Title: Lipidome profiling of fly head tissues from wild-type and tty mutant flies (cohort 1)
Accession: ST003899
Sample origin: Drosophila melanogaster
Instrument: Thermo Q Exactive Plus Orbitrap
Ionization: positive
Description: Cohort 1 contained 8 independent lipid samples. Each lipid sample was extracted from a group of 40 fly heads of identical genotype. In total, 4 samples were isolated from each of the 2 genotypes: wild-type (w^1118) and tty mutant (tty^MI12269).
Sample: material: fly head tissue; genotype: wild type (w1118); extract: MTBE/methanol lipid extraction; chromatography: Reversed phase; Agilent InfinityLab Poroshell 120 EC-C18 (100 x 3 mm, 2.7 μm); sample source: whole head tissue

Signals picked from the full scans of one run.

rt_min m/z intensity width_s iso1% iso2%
16.36 478.866 7.5e4 3 - -
16.36 343.262 6.5e4 8 - -
16.36 752.639 6.3e4 6 - -
16.36 407.009 5.8e4 12 - -
16.37 923.811 1.1e5 3 - -
16.37 896.791 9.7e4 10 - -
16.37 920.828 7.9e4 10 - -
16.37 937.825 7.1e4 3 - -
16.38 490.338 5.1e4 14 - -
16.38 891.784 1.9e5 12 - -
16.38 878.745 1.6e5 9 - -
16.38 764.575 1.1e5 11 - -
16.39 741.680 4.9e5 2 - -
16.39 891.820 4.7e5 2 - -
16.39 922.871 4.6e5 4 - -
16.39 444.274 4.5e5 4 - -
16.39 472.436 4.4e5 3 - -
16.39 764.676 3.9e5 3 - -
16.39 769.711 3.3e5 2 - -
16.39 790.692 3.1e5 2 - -
16.39 379.336 2.9e5 3 - -
16.39 458.420 2.8e5 3 - -
16.39 781.712 2.6e5 3 - -
16.39 566.913 2.6e5 5 - -
16.39 936.877 2.3e5 7 - -
16.39 406.280 2.3e5 2 - -
16.39 486.355 2.0e5 3 - -
16.39 853.785 1.8e5 3 - -
16.39 827.770 1.8e5 6 - -
16.39 563.916 1.7e5 5 - -
16.39 758.222 1.4e5 3 - -
16.39 431.262 1.4e5 5 - -
16.39 402.227 1.3e5 3 - -
16.39 905.799 1.2e5 5 - -
16.39 650.005 1.2e5 3 - -
16.39 516.427 1.2e5 5 - -
16.39 928.833 1.1e5 13 - -
16.39 946.844 9.9e4 3 - -
16.39 344.157 9.4e4 4 - -
16.39 736.645 9.3e4 3 - -
16.39 622.976 8.9e4 3 - -
16.39 711.632 8.8e4 3 - -
16.39 467.409 8.6e4 9 - -
16.39 339.289 8.5e4 6 - -
16.39 579.526 7.8e4 12 - -
16.39 552.507 7.5e4 5 - -
16.39 604.538 6.2e4 6 - -
16.39 476.359 5.4e4 4 - -
16.39 384.296 5.2e4 7 - -
16.40 791.696 2.9e5 3 - -
16.40 309.227 2.4e5 5 - -
16.40 926.802 2.4e5 3 - -
16.40 892.796 1.8e5 7 - -
16.40 869.698 8.2e4 13 - -
16.40 534.886 7.5e4 8 - -
16.40 847.976 7.2e4 7 - -
16.40 888.766 7.2e4 3 - -
16.40 428.891 7.0e4 3 - -
16.41 311.258 8.7e4 7 - -
16.41 382.316 8.5e4 3 - -
16.44 948.860 6.1e4 6 - -
16.44 936.823 5.0e4 8 64 -
16.45 495.441 6.1e4 5 - -
16.45 731.578 5.8e4 7 - -
16.46 880.743 3.8e5 5 31 -
16.46 444.275 3.7e5 4 - -
16.46 970.880 3.3e5 2 43 -
16.46 500.371 3.2e5 3 - -
16.46 739.664 2.8e5 6 - -
16.46 520.436 2.8e5 4 46 -
16.46 984.896 2.2e5 5 88 -
16.46 713.649 2.1e5 3 - -
16.46 841.726 2.0e5 6 80 -
16.46 781.712 1.7e5 3 - -
16.46 840.784 1.6e5 3 - -
16.46 464.293 1.3e5 3 27 -
16.46 511.077 1.2e5 3 - -
16.46 380.279 1.1e5 8 - -
16.46 622.564 1.0e5 6 - -
16.46 536.958 9.6e4 6 - -
16.46 770.715 9.4e4 11 - -
16.46 807.764 9.3e4 3 - -
16.46 780.745 8.8e4 5 - -
16.46 779.696 8.7e4 8 - -
16.46 685.204 7.8e4 3 - -
16.46 369.343 7.3e4 2 - -
16.46 906.776 6.8e4 5 - -
16.46 748.726 6.6e4 2 - -
16.46 912.802 6.6e4 7 - -
16.46 870.703 6.4e4 3 - -
16.46 551.494 5.9e4 4 - -
16.46 306.264 5.6e4 4 - -
16.46 549.471 5.5e4 3 - -
16.46 606.618 5.5e4 3 - -
16.46 689.560 5.4e4 4 - -
16.46 690.507 5.1e4 6 - -
16.47 563.504 1.3e5 8 - -
16.47 857.760 1.0e5 4 - -
16.47 852.763 7.6e4 5 - -
16.47 403.232 6.6e4 7 - -
16.47 326.254 5.2e4 6 - -
16.48 922.807 7.5e4 9 - -
16.49 601.519 6.1e4 11 59 -
16.50 905.758 7.6e4 7 - -
16.50 726.661 5.0e4 8 - -
16.51 867.741 2.2e5 7 55 22
16.51 638.587 1.8e5 10 49 -
16.51 621.561 1.4e5 10 - -
16.51 663.591 7.2e4 6 - -
16.51 684.614 5.2e4 22 - -
16.51 352.306 5.1e4 6 - -
16.51 880.760 5.1e4 3 - -
16.51 753.680 4.9e4 6 - -
16.51 920.826 6.1e4 4 - -
16.54 799.679 6.2e4 10 - -
16.57 908.828 1.4e5 13 67 -
16.57 633.561 1.4e5 7 51 -
16.57 806.759 1.3e5 7 - -
16.57 923.849 6.1e4 4 - -
16.58 650.587 5.3e5 5 58 -
16.58 472.436 4.7e5 3 25 -
16.58 664.603 4.6e5 3 62 8
16.58 909.868 4.0e5 2 31 -
16.58 368.339 3.8e5 10 - -
16.58 364.233 2.5e5 3 - -
16.58 832.740 2.4e5 7 - -
16.58 551.504 2.3e5 8 49 -
16.58 895.852 2.2e5 6 - -
16.58 515.425 2.1e5 5 - -
16.58 529.440 2.0e5 4 - -
16.58 621.974 1.9e5 3 - -
16.58 360.180 1.6e5 2 - -
16.58 833.760 1.6e5 7 - -
16.58 548.467 1.6e5 3 20 -
16.58 501.409 1.3e5 8 44 -
16.58 662.587 1.3e5 9 - -
16.58 647.577 1.3e5 6 53 -
16.58 521.439 1.3e5 3 - -
16.58 744.554 1.3e5 3 - -
16.58 589.948 1.3e5 3 23 -
16.58 445.278 1.2e5 3 - -
16.58 881.797 1.2e5 3 - -
16.58 728.560 1.1e5 2 - -
16.58 487.393 9.9e4 3 - -
16.58 504.353 9.9e4 4 - -
16.58 832.777 9.9e4 8 - -
16.58 881.821 9.3e4 8 - -
16.58 742.538 8.1e4 6 - -
16.58 654.000 8.1e4 9 - -
16.58 849.997 7.7e4 3 - -
16.58 625.969 7.6e4 27 - -
16.58 830.726 7.1e4 15 - -
16.58 543.456 7.0e4 3 - -
16.58 775.754 7.0e4 3 - -
16.58 324.274 6.6e4 4 - -
16.58 592.950 6.6e4 2 - -
16.58 871.714 6.5e4 11 61 -
16.58 868.790 6.3e4 11 - -
16.58 766.655 6.3e4 13 - -
16.58 378.358 6.1e4 7 - -
16.58 659.576 5.7e4 13 - -
16.58 750.560 5.6e4 6 - -
16.58 829.728 5.1e4 5 - -
16.58 685.203 5.0e4 11 - -
16.58 329.247 5.0e4 10 - -
16.62 867.785 2.0e5 9 - -
16.62 646.011 4.9e4 9 - -
16.63 855.800 7.3e4 6 - -
16.63 924.823 6.2e4 13 92 -
16.63 833.780 6.2e4 6 - -
16.63 910.806 5.8e4 7 - -
16.63 363.228 5.4e4 11 - -
16.63 875.979 4.9e4 7 - -
16.64 858.753 1.1e5 10 - -
16.64 950.837 8.1e4 12 51 -
16.64 858.790 5.6e4 15 - -
16.64 604.538 1.0e5 10 - -
16.64 894.804 9.2e4 5 - -
16.65 859.776 1.0e5 4 - -
16.68 908.792 1.2e5 8 - -
16.69 972.895 3.7e5 7 83 -
16.69 897.730 6.6e4 13 - -
16.69 719.541 6.0e4 4 - -
16.70 892.796 5.2e5 3 70 -
16.70 987.913 3.1e5 2 25 -
16.70 986.911 3.1e5 7 - -
16.70 866.781 2.5e5 2 - -
16.70 635.576 2.4e5 7 - -
16.70 603.535 2.1e5 11 - -
16.70 871.761 7.7e4 9 - -
16.70 836.735 7.0e4 11 59 -
16.70 951.905 6.8e4 7 - -
16.70 862.751 6.6e4 7 - -
16.70 918.811 5.9e4 10 - -
16.70 731.577 5.9e4 7 - -
16.70 884.766 5.6e4 8 - -
16.70 743.542 5.0e4 7 - -
16.70 934.844 1.7e5 9 - -
16.70 949.862 5.9e4 13 - -
16.70 924.785 5.7e4 7 - -
